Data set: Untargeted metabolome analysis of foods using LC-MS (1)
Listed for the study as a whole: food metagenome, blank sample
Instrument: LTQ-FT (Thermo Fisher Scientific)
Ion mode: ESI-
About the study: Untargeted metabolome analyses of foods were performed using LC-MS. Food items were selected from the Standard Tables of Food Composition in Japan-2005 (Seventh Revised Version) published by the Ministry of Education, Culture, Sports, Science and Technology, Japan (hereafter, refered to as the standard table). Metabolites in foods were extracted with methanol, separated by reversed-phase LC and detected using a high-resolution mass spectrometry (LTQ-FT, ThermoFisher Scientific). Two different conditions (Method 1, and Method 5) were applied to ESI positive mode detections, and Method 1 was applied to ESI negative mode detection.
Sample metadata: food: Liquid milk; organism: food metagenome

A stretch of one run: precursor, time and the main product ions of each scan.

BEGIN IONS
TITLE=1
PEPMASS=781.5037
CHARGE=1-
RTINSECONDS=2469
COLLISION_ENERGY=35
752.555 100
751.594 84
763.682 21
764.579 17
396.383 5
733.694 4
397.396 3
734.608 3
END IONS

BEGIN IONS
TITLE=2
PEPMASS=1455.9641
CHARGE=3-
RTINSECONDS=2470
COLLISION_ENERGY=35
1423.162 100
1417.233 70
1411.245 10
1405.443 7
1418.063 6
1407.335 6
1698.022 6
1413.194 4
1411.892 4
1255.342 4
1432.176 4
1319.375 3
1423.781 3
1438.288 3
1294.864 2
1694.375 2
1631.635 2
END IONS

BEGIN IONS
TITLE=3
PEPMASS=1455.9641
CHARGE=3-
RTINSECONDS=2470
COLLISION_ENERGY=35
1423.513 100
1417.525 57
1411.752 30
1654.885 4
1405.771 4
1413.165 3
1407.696 3
1401.546 3
1255.446 2
END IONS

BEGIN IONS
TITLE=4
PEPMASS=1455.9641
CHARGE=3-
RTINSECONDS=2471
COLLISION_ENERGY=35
1949.018 100
1423.051 73
1417.055 41
1411.135 15
1255.244 5
1417.850 5
1413.032 4
1405.036 3
1548.090 3
1437.595 3
1360.376 2
END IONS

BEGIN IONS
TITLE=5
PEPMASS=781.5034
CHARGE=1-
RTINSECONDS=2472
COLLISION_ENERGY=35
751.569 100
763.626 23
396.333 3
440.490 3
END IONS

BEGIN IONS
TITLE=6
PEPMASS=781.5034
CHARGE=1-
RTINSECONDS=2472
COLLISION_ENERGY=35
752.586 100
751.607 59
764.648 21
763.627 13
397.438 4
396.381 3
734.731 2
END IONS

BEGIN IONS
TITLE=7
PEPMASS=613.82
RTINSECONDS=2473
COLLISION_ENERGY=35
442.957 100
570.235 83
591.914 83
465.347 40
358.290 37
583.652 37
568.160 32
499.139 26
553.519 18
540.559 15
569.256 15
595.014 12
END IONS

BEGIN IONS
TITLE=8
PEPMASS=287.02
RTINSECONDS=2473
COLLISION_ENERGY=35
207.051 100
269.162 4
END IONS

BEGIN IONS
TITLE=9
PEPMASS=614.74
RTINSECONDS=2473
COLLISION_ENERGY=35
605.134 100
568.966 98
541.349 75
568.360 58
540.680 47
472.324 44
491.756 40
484.238 31
345.181 29
436.312 24
566.137 19
530.133 17
578.084 12
546.810 9
END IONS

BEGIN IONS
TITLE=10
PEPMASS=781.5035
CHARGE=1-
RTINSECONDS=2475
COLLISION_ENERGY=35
752.600 100
751.617 53
764.709 19
763.514 13
396.370 2
END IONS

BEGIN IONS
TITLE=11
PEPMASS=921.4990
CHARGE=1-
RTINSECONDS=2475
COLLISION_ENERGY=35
879.574 100
904.579 83
488.346 49
903.549 36
711.490 28
886.552 7
694.494 7
364.326 6
548.588 5
861.606 5
748.498 5
470.127 4
808.574 4
644.712 4
531.543 3
815.635 3
585.503 3
434.357 3
301.248 2
669.350 2
END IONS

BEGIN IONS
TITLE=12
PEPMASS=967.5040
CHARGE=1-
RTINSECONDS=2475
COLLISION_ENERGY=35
918.150 100
807.199 88
882.970 81
749.194 72
875.424 66
709.904 49
945.589 28
908.062 24
END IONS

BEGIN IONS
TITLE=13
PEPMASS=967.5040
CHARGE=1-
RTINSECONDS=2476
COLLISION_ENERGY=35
946.103 100
950.674 69
924.782 42
864.673 28
909.225 28
879.175 27
887.327 27
504.968 25
931.976 22
938.812 13
953.151 13
END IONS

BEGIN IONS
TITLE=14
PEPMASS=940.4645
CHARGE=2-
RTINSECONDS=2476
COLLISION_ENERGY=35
918.741 100
896.823 28
903.727 19
909.701 9
887.813 5
926.174 5
922.611 4
925.490 4
881.522 3
789.031 3
910.399 2
END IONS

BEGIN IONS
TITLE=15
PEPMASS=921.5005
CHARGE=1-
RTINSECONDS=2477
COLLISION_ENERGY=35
879.563 100
904.505 85
903.557 55
488.376 49
711.444 26
470.314 8
886.598 7
694.452 7
669.447 7
364.320 5
861.621 5
278.298 5
644.422 5
548.432 4
808.557 3
748.462 2
375.385 2
667.456 2
815.529 2
599.475 2
684.523 2
642.349 2
790.411 2
449.441 2
END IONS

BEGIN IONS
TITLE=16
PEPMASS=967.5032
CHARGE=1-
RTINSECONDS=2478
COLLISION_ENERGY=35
920.944 100
918.245 91
923.452 83
412.310 61
615.680 37
945.286 28
870.066 19
805.368 17
856.823 14
807.212 9
END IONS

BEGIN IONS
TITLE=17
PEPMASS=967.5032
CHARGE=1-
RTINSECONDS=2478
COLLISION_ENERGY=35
952.391 100
869.652 63
764.606 44
924.440 37
945.943 32
953.078 30
887.510 18
922.100 16
826.821 8
END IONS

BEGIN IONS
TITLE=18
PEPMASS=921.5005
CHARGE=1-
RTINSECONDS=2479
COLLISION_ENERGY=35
904.558 100
879.571 94
488.387 65
880.626 50
903.595 46
905.508 42
711.453 31
489.402 15
712.464 10
470.303 8
548.392 7
694.571 6
364.334 6
886.544 6
669.523 5
861.551 5
887.630 4
278.147 3
808.586 3
531.461 3
748.555 3
471.422 3
862.613 3
642.507 3
585.450 3
644.451 2
375.247 2
695.471 2
END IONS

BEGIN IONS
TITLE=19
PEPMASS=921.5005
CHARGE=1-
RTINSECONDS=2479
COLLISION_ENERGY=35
880.494 100
905.535 85
904.560 48
881.598 36
906.520 35
489.354 31
488.350 22
712.577 20
711.654 9
490.437 8
713.599 8
549.588 6
695.427 5
364.269 5
749.209 5
887.622 5
670.541 4
470.335 4
548.515 4
471.376 4
809.644 4
645.476 3
532.517 3
863.780 3
586.503 3
862.639 2
472.431 2
375.376 2
END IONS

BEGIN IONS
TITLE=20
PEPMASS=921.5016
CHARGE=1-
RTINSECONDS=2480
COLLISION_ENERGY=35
879.509 100
904.527 92
488.350 56
903.569 53
711.427 30
694.380 8
886.578 7
470.440 6
364.315 6
669.556 5
548.396 5
861.509 5
644.401 4
748.530 3
278.200 3
790.420 3
808.523 3
815.625 3
684.433 2
642.346 2
531.541 2
585.368 2
END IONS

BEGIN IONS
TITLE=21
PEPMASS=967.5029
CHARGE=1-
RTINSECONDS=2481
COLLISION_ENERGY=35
807.062 100
943.521 47
354.305 36
937.285 36
930.422 21
932.246 18
776.437 17
912.991 15
674.995 15
933.441 8
END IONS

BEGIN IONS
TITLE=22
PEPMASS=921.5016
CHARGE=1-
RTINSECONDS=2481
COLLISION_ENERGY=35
904.620 100
879.569 92
903.703 61
880.554 53
488.395 51
905.588 50
711.489 35
489.324 17
712.568 11
470.352 8
364.280 7
669.478 7
694.561 7
644.531 5
886.614 5
748.497 5
278.299 5
548.497 4
375.301 4
808.533 4
642.519 3
861.443 3
695.513 3
471.462 3
645.457 3
790.476 3
670.536 2
887.611 2
END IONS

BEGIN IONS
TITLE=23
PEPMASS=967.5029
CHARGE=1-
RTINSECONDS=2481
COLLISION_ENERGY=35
769.255 100
932.500 36
950.592 35
780.926 26
868.359 26
885.563 23
953.012 21
842.165 18
953.785 18
911.919 17
620.740 11
822.473 7
END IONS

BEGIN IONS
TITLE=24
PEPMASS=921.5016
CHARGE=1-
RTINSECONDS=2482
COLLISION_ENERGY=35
905.587 100
880.516 94
904.596 57
881.603 46
906.668 36
489.359 35
488.428 33
712.528 23
711.462 10
887.635 7
695.445 7
713.509 7
471.470 6
749.440 6
490.436 5
549.541 4
888.657 4
645.597 4
364.392 4
862.712 4
470.381 4
669.763 3
585.233 3
694.518 3
809.701 3
670.487 3
548.411 3
750.462 2
END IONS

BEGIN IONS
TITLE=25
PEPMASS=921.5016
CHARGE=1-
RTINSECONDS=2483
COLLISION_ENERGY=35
904.582 100
879.583 98
488.405 57
903.572 49
880.569 47
905.625 38
711.481 34
489.450 13
712.557 12
470.366 7
548.415 7
364.269 7
886.550 7
694.423 6
669.544 5
278.246 4
748.553 4
808.510 3
887.664 3
861.529 3
684.573 3
695.516 3
585.507 3
746.618 3
449.334 3
375.332 3
471.430 2
862.735 2
END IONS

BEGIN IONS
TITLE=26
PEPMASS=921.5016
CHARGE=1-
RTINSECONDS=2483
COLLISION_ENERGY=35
880.556 100
905.560 97
904.558 52
906.574 33
489.392 33
712.503 30
488.401 29
881.691 27
711.492 9
713.478 7
471.440 6
862.564 6
887.602 5
695.436 5
490.359 5
670.460 4
879.407 4
364.395 4
669.200 4
470.568 3
888.627 3
278.245 3
809.455 2
549.527 2
301.234 2
548.503 2
645.678 2
694.367 2
END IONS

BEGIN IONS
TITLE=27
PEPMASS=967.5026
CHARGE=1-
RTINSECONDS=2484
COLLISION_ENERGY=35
952.469 100
644.550 71
836.113 57
951.521 50
810.988 49
733.099 36
690.610 30
879.881 25
754.909 22
864.618 16
929.704 14
END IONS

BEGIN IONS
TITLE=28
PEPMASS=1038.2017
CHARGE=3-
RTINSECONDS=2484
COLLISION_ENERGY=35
1022.673 100
1023.972 20
1024.741 18
1170.752 15
954.407 12
1014.531 11
1016.679 11
963.138 11
1011.242 10
1067.401 9
1008.490 8
1018.614 8
1917.788 7
948.467 6
1059.262 6
941.502 5
1296.188 5
1027.148 4
984.612 4
1028.638 4
1171.676 4
1002.614 4
1167.788 4
977.205 3
968.229 3
1232.449 3
1183.376 3
1222.790 3
END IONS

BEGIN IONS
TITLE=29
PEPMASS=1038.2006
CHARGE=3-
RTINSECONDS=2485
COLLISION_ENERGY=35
1022.651 100
1024.467 27
1023.371 25
1016.837 23
1011.280 17
1170.786 16
1018.358 16
1014.657 14
954.310 14
963.429 12
1012.155 11
1019.135 11
1171.778 11
1027.008 10
1067.842 10
1008.392 10
1028.443 8
933.663 7
1026.273 6
864.040 6
948.253 6
1058.620 5
1223.073 5
1015.563 5
984.411 5
1002.653 4
1172.725 4
1012.985 4
END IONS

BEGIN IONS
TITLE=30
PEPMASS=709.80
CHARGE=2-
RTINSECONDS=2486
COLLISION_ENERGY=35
687.919 100
688.547 39
679.127 32
666.099 30
686.012 10
664.053 9
656.932 6
691.970 5
655.234 3
700.849 3
695.436 3
694.815 3
670.173 3
677.056 2
END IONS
